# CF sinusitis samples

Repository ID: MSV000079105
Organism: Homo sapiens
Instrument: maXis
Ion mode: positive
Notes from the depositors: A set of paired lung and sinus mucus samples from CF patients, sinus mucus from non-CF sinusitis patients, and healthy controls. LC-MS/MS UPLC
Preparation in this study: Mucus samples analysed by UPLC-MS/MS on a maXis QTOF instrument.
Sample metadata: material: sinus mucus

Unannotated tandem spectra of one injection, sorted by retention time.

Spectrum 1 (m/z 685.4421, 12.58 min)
pic 150.132 intensité 0.315
pic 158.966 intensité 0.547
pic 170.964 intensité 0.291
pic 207.965 intensité 0.286
pic 216.931 intensité 0.281
pic 221.072 intensité 0.310
pic 226.955 intensité 0.857
pic 265.959 intensité 0.276
pic 311.292 intensité 0.320
pic 346.169 intensité 0.345
pic 408.894 intensité 0.320
pic 411.199 intensité 0.330
pic 463.029 intensité 0.276
pic 469.933 intensité 0.296
pic 537.917 intensité 0.281
pic 648.370 intensité 0.404
pic 649.410 intensité 0.315
pic 685.438 intensité 1.000

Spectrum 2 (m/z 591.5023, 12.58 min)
pic 140.959 intensité 0.189
pic 150.124 intensité 0.186
pic 158.963 intensité 0.168
pic 197.093 intensité 0.197
pic 293.130 intensité 0.189
pic 298.916 intensité 0.316
pic 339.129 intensité 0.207
pic 362.920 intensité 0.207
pic 386.187 intensité 0.253
pic 400.909 intensité 0.172
pic 421.865 intensité 0.182
pic 424.137 intensité 0.193
pic 530.525 intensité 0.302
pic 543.308 intensité 0.193
pic 560.805 intensité 0.179
pic 571.978 intensité 0.232
pic 588.614 intensité 0.172
pic 591.506 intensité 1.000

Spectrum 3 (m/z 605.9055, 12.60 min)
pic 135.055 intensité 0.286
pic 158.961 intensité 0.256
pic 200.953 intensité 0.850
pic 226.954 intensité 1.000
pic 243.943 intensité 0.216
pic 247.017 intensité 0.187
pic 258.291 intensité 0.198
pic 265.965 intensité 0.959
pic 294.948 intensité 0.322
pic 336.931 intensité 0.183
pic 337.029 intensité 0.194
pic 351.936 intensité 0.223
pic 399.098 intensité 0.194
pic 470.839 intensité 0.183
pic 543.387 intensité 0.194
pic 557.323 intensité 0.220
pic 604.334 intensité 0.231
pic 604.368 intensité 0.245

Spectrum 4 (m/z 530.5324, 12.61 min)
pic 90.981 intensité 0.050
pic 137.049 intensité 0.069
pic 158.965 intensité 0.048
pic 159.971 intensité 0.053
pic 226.952 intensité 0.244
pic 240.919 intensité 0.055
pic 252.908 intensité 0.046
pic 257.933 intensité 0.049
pic 284.271 intensité 0.055
pic 294.948 intensité 0.053
pic 311.292 intensité 0.062
pic 328.230 intensité 0.052
pic 355.113 intensité 0.050
pic 424.949 intensité 0.053
pic 489.517 intensité 0.059
pic 515.772 intensité 0.064
pic 528.419 intensité 0.053
pic 530.531 intensité 1.000

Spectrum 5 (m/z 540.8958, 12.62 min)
pic 129.989 intensité 0.187
pic 158.967 intensité 0.436
pic 171.978 intensité 0.146
pic 180.071 intensité 0.135
pic 197.979 intensité 0.161
pic 200.955 intensité 1.000
pic 201.955 intensité 0.199
pic 207.090 intensité 0.143
pic 265.981 intensité 0.228
pic 275.155 intensité 0.152
pic 282.320 intensité 0.231
pic 339.268 intensité 0.140
pic 359.873 intensité 0.190
pic 436.491 intensité 0.135
pic 538.290 intensité 0.155
pic 538.586 intensité 0.228
pic 538.622 intensité 0.219
pic 539.358 intensité 0.143

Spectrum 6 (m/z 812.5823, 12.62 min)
pic 135.107 intensité 0.117
pic 150.130 intensité 1.000
pic 190.906 intensité 0.127
pic 200.957 intensité 0.134
pic 226.951 intensité 0.311
pic 265.968 intensité 0.189
pic 266.970 intensité 0.108
pic 270.979 intensité 0.202
pic 336.930 intensité 0.271
pic 337.941 intensité 0.113
pic 362.933 intensité 0.139
pic 372.954 intensité 0.117
pic 378.928 intensité 0.129
pic 404.922 intensité 0.123
pic 406.958 intensité 0.125
pic 472.912 intensité 0.156
pic 540.898 intensité 0.142
pic 781.805 intensité 0.110

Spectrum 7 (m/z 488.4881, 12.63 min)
pic 129.981 intensité 0.259
pic 140.958 intensité 0.323
pic 158.962 intensité 1.000
pic 160.001 intensité 0.300
pic 173.094 intensité 0.241
pic 200.951 intensité 0.347
pic 216.919 intensité 0.482
pic 218.914 intensité 0.400
pic 231.931 intensité 0.259
pic 240.925 intensité 0.282
pic 249.193 intensité 0.294
pic 265.142 intensité 0.294
pic 298.917 intensité 0.247
pic 307.155 intensité 0.271
pic 373.154 intensité 0.265
pic 443.339 intensité 0.276
pic 486.360 intensité 0.288
pic 488.493 intensité 0.312

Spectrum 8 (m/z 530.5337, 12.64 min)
pic 120.990 intensité 0.068
pic 129.989 intensité 0.070
pic 158.966 intensité 0.300
pic 181.084 intensité 0.057
pic 192.043 intensité 0.068
pic 200.962 intensité 0.062
pic 216.925 intensité 0.074
pic 226.955 intensité 0.103
pic 257.077 intensité 0.056
pic 285.850 intensité 0.076
pic 294.946 intensité 0.073
pic 307.976 intensité 0.057
pic 318.255 intensité 0.061
pic 353.176 intensité 0.069
pic 488.475 intensité 0.100
pic 528.057 intensité 0.066
pic 528.301 intensité 0.102
pic 530.532 intensité 1.000

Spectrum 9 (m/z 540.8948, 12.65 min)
pic 107.964 intensité 0.192
pic 123.042 intensité 0.186
pic 129.987 intensité 0.341
pic 135.004 intensité 0.158
pic 179.097 intensité 0.167
pic 198.981 intensité 0.164
pic 200.954 intensité 1.000
pic 226.955 intensité 0.369
pic 265.962 intensité 0.199
pic 268.947 intensité 0.224
pic 270.982 intensité 0.325
pic 286.318 intensité 0.180
pic 294.939 intensité 0.170
pic 352.841 intensité 0.177
pic 379.071 intensité 0.211
pic 436.505 intensité 0.274
pic 538.310 intensité 0.208
pic 538.597 intensité 0.448

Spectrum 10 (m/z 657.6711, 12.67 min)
pic 120.086 intensité 0.030
pic 135.104 intensité 0.054
pic 150.129 intensité 1.000
pic 151.132 intensité 0.159
pic 152.017 intensité 0.035
pic 158.966 intensité 0.029
pic 213.160 intensité 0.028
pic 226.959 intensité 0.108
pic 237.110 intensité 0.035
pic 265.969 intensité 0.036
pic 356.885 intensité 0.030
pic 404.896 intensité 0.030
pic 419.257 intensité 0.029
pic 474.940 intensité 0.029
pic 586.404 intensité 0.036
pic 591.507 intensité 0.035
pic 626.884 intensité 0.035
pic 636.823 intensité 0.030

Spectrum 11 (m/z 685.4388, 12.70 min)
pic 107.968 intensité 0.259
pic 132.984 intensité 0.244
pic 150.129 intensité 0.298
pic 200.951 intensité 0.288
pic 218.143 intensité 0.322
pic 218.920 intensité 0.249
pic 226.952 intensité 0.819
pic 362.927 intensité 0.224
pic 367.181 intensité 0.293
pic 370.204 intensité 0.283
pic 375.221 intensité 0.307
pic 404.926 intensité 0.259
pic 430.918 intensité 0.239
pic 434.884 intensité 0.239
pic 502.891 intensité 0.244
pic 648.847 intensité 0.259
pic 649.374 intensité 0.288
pic 685.437 intensité 1.000

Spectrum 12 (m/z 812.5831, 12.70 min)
pic 135.002 intensité 0.137
pic 150.129 intensité 1.000
pic 151.131 intensité 0.387
pic 226.957 intensité 0.630
pic 265.965 intensité 0.193
pic 307.194 intensité 0.144
pic 336.928 intensité 0.153
pic 401.937 intensité 0.128
pic 404.921 intensité 0.195
pic 430.919 intensité 0.188
pic 447.905 intensité 0.142
pic 472.901 intensité 0.186
pic 498.895 intensité 0.221
pic 537.912 intensité 0.310
pic 540.883 intensité 0.274
pic 541.897 intensité 0.137
pic 608.882 intensité 0.153
pic 634.885 intensité 0.133

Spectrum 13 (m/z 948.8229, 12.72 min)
pic 106.949 intensité 0.286
pic 129.990 intensité 0.362
pic 158.970 intensité 0.663
pic 216.940 intensité 0.382
pic 218.914 intensité 0.271
pic 226.955 intensité 1.000
pic 362.937 intensité 0.482
pic 401.947 intensité 0.588
pic 430.920 intensité 0.734
pic 472.908 intensité 0.357
pic 473.903 intensité 0.427
pic 498.899 intensité 0.513
pic 540.904 intensité 0.492
pic 605.909 intensité 0.352
pic 608.883 intensité 0.452
pic 676.891 intensité 0.427
pic 744.857 intensité 0.251
pic 781.738 intensité 0.251

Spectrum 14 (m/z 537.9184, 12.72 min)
pic 129.987 intensité 0.231
pic 150.986 intensité 0.133
pic 158.963 intensité 0.251
pic 197.975 intensité 0.118
pic 200.954 intensité 1.000
pic 214.254 intensité 0.120
pic 221.969 intensité 0.118
pic 226.958 intensité 0.297
pic 265.972 intensité 0.144
pic 268.944 intensité 0.129
pic 271.316 intensité 0.111
pic 315.191 intensité 0.116
pic 335.262 intensité 0.120
pic 403.136 intensité 0.109
pic 506.571 intensité 0.111
pic 513.623 intensité 0.140
pic 513.962 intensité 0.142
pic 535.589 intensité 0.105

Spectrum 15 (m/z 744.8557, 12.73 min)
pic 129.987 intensité 0.198
pic 158.967 intensité 0.195
pic 226.954 intensité 1.000
pic 265.964 intensité 0.320
pic 270.978 intensité 0.256
pic 294.942 intensité 0.224
pic 336.927 intensité 0.532
pic 362.923 intensité 0.186
pic 404.922 intensité 0.410
pic 406.955 intensité 0.183
pic 430.909 intensité 0.448
pic 443.930 intensité 0.189
pic 469.928 intensité 0.387
pic 470.922 intensité 0.227
pic 472.913 intensité 0.698
pic 473.913 intensité 0.180
pic 474.940 intensité 0.381
pic 540.891 intensité 0.201

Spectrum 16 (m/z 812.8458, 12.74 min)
pic 106.064 intensité 0.133
pic 150.129 intensité 1.000
pic 151.133 intensité 0.219
pic 155.013 intensité 0.131
pic 158.964 intensité 0.346
pic 226.954 intensité 0.462
pic 265.963 intensité 0.217
pic 430.906 intensité 0.150
pic 468.980 intensité 0.137
pic 469.918 intensité 0.251
pic 472.905 intensité 0.308
pic 474.951 intensité 0.169
pic 537.904 intensité 0.188
pic 537.939 intensité 0.175
pic 540.892 intensité 0.245
pic 542.930 intensité 0.139
pic 608.885 intensité 0.148
pic 677.857 intensité 0.139

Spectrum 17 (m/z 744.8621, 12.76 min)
pic 158.968 intensité 0.194
pic 200.954 intensité 0.357
pic 226.950 intensité 0.908
pic 335.033 intensité 0.198
pic 336.933 intensité 0.572
pic 362.927 intensité 0.339
pic 362.956 intensité 0.208
pic 380.894 intensité 0.191
pic 401.938 intensité 0.258
pic 404.926 intensité 0.491
pic 430.913 intensité 0.502
pic 469.930 intensité 0.456
pic 472.905 intensité 1.000
pic 540.894 intensité 0.314
pic 608.886 intensité 0.261
pic 609.834 intensité 0.205
pic 703.870 intensité 0.212
pic 718.856 intensité 0.265

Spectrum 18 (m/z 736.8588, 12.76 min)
pic 158.965 intensité 0.337
pic 190.928 intensité 0.207
pic 200.953 intensité 0.310
pic 216.918 intensité 0.218
pic 226.956 intensité 1.000
pic 226.985 intensité 0.295
pic 242.927 intensité 0.207
pic 270.985 intensité 0.337
pic 312.962 intensité 0.199
pic 320.859 intensité 0.241
pic 362.934 intensité 0.866
pic 363.924 intensité 0.272
pic 381.299 intensité 0.199
pic 401.946 intensité 0.322
pic 422.880 intensité 0.211
pic 430.919 intensité 0.567
pic 465.215 intensité 0.280
pic 655.831 intensité 0.264

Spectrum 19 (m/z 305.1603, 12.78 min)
pic 91.056 intensité 0.349
pic 91.072 intensité 0.296
pic 170.050 intensité 0.194
pic 212.244 intensité 0.317
pic 213.242 intensité 0.258
pic 276.169 intensité 0.274
pic 288.106 intensité 0.226
pic 290.177 intensité 0.280
pic 305.158 intensité 1.000

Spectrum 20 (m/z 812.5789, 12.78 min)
pic 90.977 intensité 0.122
pic 150.130 intensité 1.000
pic 151.132 intensité 0.129
pic 155.899 intensité 0.139
pic 158.966 intensité 0.390
pic 200.956 intensité 0.408
pic 226.956 intensité 0.418
pic 265.961 intensité 0.195
pic 333.948 intensité 0.161
pic 336.932 intensité 0.273
pic 363.935 intensité 0.141
pic 398.903 intensité 0.137
pic 401.938 intensité 0.231
pic 430.913 intensité 0.120
pic 447.905 intensité 0.195
pic 469.930 intensité 0.151
pic 474.946 intensité 0.263
pic 702.972 intensité 0.133

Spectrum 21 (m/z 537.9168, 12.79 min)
pic 129.987 intensité 0.597
pic 130.991 intensité 0.216
pic 155.068 intensité 0.213
pic 158.966 intensité 0.209
pic 200.954 intensité 1.000
pic 226.954 intensité 0.381
pic 230.935 intensité 0.261
pic 254.291 intensité 0.258
pic 257.010 intensité 0.190
pic 265.967 intensité 0.620
pic 266.287 intensité 0.220
pic 266.976 intensité 0.190
pic 268.308 intensité 0.187
pic 282.323 intensité 0.220
pic 285.016 intensité 0.209
pic 482.529 intensité 0.190
pic 503.324 intensité 0.194
pic 508.535 intensité 0.194

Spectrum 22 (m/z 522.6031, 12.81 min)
pic 135.006 intensité 0.193
pic 158.965 intensité 0.077
pic 163.038 intensité 0.096
pic 191.066 intensité 0.091
pic 200.960 intensité 0.099
pic 226.956 intensité 0.181
pic 252.882 intensité 0.134
pic 255.112 intensité 0.078
pic 265.969 intensité 0.096
pic 278.144 intensité 0.098
pic 282.315 intensité 0.092
pic 320.980 intensité 0.077
pic 373.166 intensité 0.113
pic 384.258 intensité 0.082
pic 385.124 intensité 0.096
pic 480.828 intensité 0.075
pic 499.296 intensité 0.105
pic 522.603 intensité 1.000

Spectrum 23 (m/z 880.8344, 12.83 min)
pic 135.004 intensité 0.445
pic 150.131 intensité 0.242
pic 158.966 intensité 0.269
pic 226.951 intensité 1.000
pic 227.957 intensité 0.260
pic 333.945 intensité 0.300
pic 336.944 intensité 0.366
pic 362.931 intensité 0.418
pic 401.938 intensité 0.308
pic 404.914 intensité 0.493
pic 430.917 intensité 0.269
pic 472.910 intensité 0.705
pic 494.549 intensité 0.273
pic 540.898 intensité 0.564
pic 542.907 intensité 0.260
pic 573.493 intensité 0.242
pic 608.890 intensité 0.330
pic 862.568 intensité 0.238

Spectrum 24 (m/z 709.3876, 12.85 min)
pic 129.990 intensité 0.205
pic 150.129 intensité 0.293
pic 200.959 intensité 0.282
pic 226.951 intensité 1.000
pic 242.924 intensité 0.239
pic 265.970 intensité 0.375
pic 294.954 intensité 0.235
pic 311.148 intensité 0.205
pic 367.929 intensité 0.201
pic 375.218 intensité 0.228
pic 388.926 intensité 0.208
pic 406.146 intensité 0.216
pic 447.908 intensité 0.212
pic 472.912 intensité 0.313
pic 607.394 intensité 0.232
pic 663.449 intensité 0.251
pic 706.422 intensité 0.243
pic 709.380 intensité 0.432

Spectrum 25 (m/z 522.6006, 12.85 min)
pic 158.968 intensité 0.294
pic 200.950 intensité 0.090
pic 213.012 intensité 0.104
pic 218.926 intensité 0.080
pic 230.929 intensité 0.093
pic 252.927 intensité 0.090
pic 265.960 intensité 0.091
pic 270.313 intensité 0.148
pic 281.259 intensité 0.082
pic 322.866 intensité 0.084
pic 385.180 intensité 0.119
pic 388.855 intensité 0.102
pic 406.315 intensité 0.084
pic 413.264 intensité 0.112
pic 420.885 intensité 0.095
pic 498.967 intensité 0.090
pic 520.543 intensité 0.095
pic 522.600 intensité 1.000

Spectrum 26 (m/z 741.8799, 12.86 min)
pic 200.955 intensité 0.239
pic 226.953 intensité 1.000
pic 227.964 intensité 0.285
pic 239.959 intensité 0.172
pic 242.940 intensité 0.203
pic 265.965 intensité 0.245
pic 276.166 intensité 0.160
pic 336.934 intensité 0.288
pic 362.932 intensité 0.393
pic 404.919 intensité 0.353
pic 427.891 intensité 0.160
pic 430.918 intensité 0.239
pic 438.212 intensité 0.163
pic 469.923 intensité 0.466
pic 471.928 intensité 0.160
pic 472.909 intensité 0.261
pic 540.894 intensité 0.359
pic 671.550 intensité 0.163

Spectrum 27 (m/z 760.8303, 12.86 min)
pic 158.966 intensité 0.305
pic 184.077 intensité 0.214
pic 216.917 intensité 0.372
pic 218.914 intensité 0.239
pic 226.954 intensité 1.000
pic 265.969 intensité 0.200
pic 283.942 intensité 0.182
pic 294.939 intensité 0.340
pic 354.899 intensité 0.312
pic 373.358 intensité 0.197
pic 414.280 intensité 0.207
pic 420.890 intensité 0.288
pic 430.924 intensité 0.235
pic 502.899 intensité 0.186
pic 560.852 intensité 0.214
pic 676.878 intensité 0.211
pic 742.773 intensité 0.214
pic 758.432 intensité 0.228

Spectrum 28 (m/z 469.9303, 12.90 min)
pic 90.975 intensité 0.428
pic 129.988 intensité 1.000
pic 132.965 intensité 0.368
pic 135.006 intensité 0.388
pic 151.008 intensité 0.500
pic 158.966 intensité 0.421
pic 167.006 intensité 0.355
pic 169.083 intensité 0.309
pic 176.975 intensité 0.303
pic 197.980 intensité 0.658
pic 199.129 intensité 0.303
pic 200.955 intensité 0.566
pic 216.052 intensité 0.322
pic 221.978 intensité 0.290
pic 226.952 intensité 0.513
pic 262.953 intensité 0.309
pic 265.968 intensité 0.309
pic 272.300 intensité 0.316

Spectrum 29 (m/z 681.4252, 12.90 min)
pic 129.988 intensité 0.131
pic 135.006 intensité 0.131
pic 136.010 intensité 0.121
pic 158.965 intensité 0.473
pic 159.968 intensité 0.131
pic 189.165 intensité 0.182
pic 226.954 intensité 0.345
pic 227.957 intensité 0.148
pic 270.981 intensité 0.248
pic 325.075 intensité 0.165
pic 342.881 intensité 0.138
pic 381.144 intensité 0.255
pic 407.149 intensité 0.134
pic 474.903 intensité 0.124
pic 648.358 intensité 0.134
pic 648.928 intensité 0.129
pic 679.475 intensité 0.320
pic 681.428 intensité 1.000

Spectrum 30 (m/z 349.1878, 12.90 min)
pic 148.936 intensité 0.215
pic 214.942 intensité 0.024
pic 282.218 intensité 0.183
pic 303.189 intensité 0.159
pic 349.185 intensité 1.000
